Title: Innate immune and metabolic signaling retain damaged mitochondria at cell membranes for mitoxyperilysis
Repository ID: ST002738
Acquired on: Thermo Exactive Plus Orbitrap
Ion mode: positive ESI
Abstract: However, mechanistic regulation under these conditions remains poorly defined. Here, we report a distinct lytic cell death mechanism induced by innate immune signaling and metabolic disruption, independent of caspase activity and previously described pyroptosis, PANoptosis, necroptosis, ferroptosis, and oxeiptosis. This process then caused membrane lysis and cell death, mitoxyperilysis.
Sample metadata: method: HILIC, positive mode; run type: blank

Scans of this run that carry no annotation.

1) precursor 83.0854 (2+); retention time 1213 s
- 53.0026 | 2
- 53.0389 | 4
- 55.0546 | 100
- 83.0855 | 10

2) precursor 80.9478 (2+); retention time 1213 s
- 53.0389 | 4
- 54.0341 | 4
- 59.0208 | 2
- 61.7118 | 2
- 79.0543 | 29
- 80.9479 | 100

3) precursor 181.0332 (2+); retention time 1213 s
- 62.9819 | 22
- 69.0700 | 2
- 79.0542 | 1
- 80.9479 | 1
- 82.9450 | 2
- 89.9599 | 1
- 107.0854 | 4
- 116.9720 | 8
- 121.1012 | 8
- 122.9801 | 1
- 123.0804 | 7
- 129.2269 | 1
- 135.0808 | 1
- 135.1169 | 2
- 140.9909 | 100
- 163.1118 | 4
- 181.0335 | 27
- 192.4780 | 1

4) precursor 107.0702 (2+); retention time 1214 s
- 54.0253 | 2
- 54.3653 | 2
- 63.0442 | 13
- 63.4048 | 2
- 63.9061 | 2
- 65.3185 | 2
- 65.6475 | 2
- 86.1659 | 2
- 89.0597 | 100
- 91.0541 | 3
- 107.0701 | 4
- 117.2331 | 3

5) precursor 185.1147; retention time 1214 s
- 51.0480 | 1
- 91.6211 | 1
- 110.1144 | 1
- 185.1148 | 100

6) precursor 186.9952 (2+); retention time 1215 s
- 83.0855 | 3
- 88.0215 | 14
- 104.9923 | 100

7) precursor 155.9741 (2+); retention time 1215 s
- 58.0654 | 4
- 70.9579 | 24
- 72.9370 | 7
- 88.9684 | 4
- 90.9477 | 6
- 97.0760 | 3
- 111.9843 | 36
- 113.1073 | 2
- 114.9474 | 2
- 129.9951 | 8
- 131.9617 | 2
- 132.9582 | 78
- 134.4962 | 2
- 136.0944 | 2
- 150.9688 | 100
- 155.9741 | 3
- 167.6458 | 2
- 173.9845 | 3

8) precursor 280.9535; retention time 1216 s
- 80.9479 | 1
- 81.0698 | 2
- 83.0854 | 1
- 95.0855 | 2
- 104.9923 | 100
- 109.1012 | 1
- 164.9205 | 7
- 182.9960 | 1

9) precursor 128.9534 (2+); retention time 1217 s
- 55.0544 | 2
- 59.9304 | 1
- 62.9819 | 23
- 68.9972 | 1
- 69.0699 | 2
- 71.0492 | 1
- 83.0490 | 1
- 83.0855 | 1
- 111.0805 | 1
- 111.0917 | 1
- 112.0995 | 2
- 118.9673 | 3
- 128.9535 | 100

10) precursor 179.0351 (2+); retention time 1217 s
- 62.9819 | 3
- 120.9819 | 4
- 121.9662 | 2
- 138.9928 | 100
- 162.0087 | 1
- 179.0352 | 25

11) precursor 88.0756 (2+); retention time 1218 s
- 56.0497 | 1
- 60.0446 | 2
- 70.0652 | 23
- 72.9981 | 3
- 88.0757 | 100

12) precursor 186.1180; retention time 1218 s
- 51.0810 | 3
- 53.0845 | 3
- 57.9855 | 3
- 186.1182 | 100
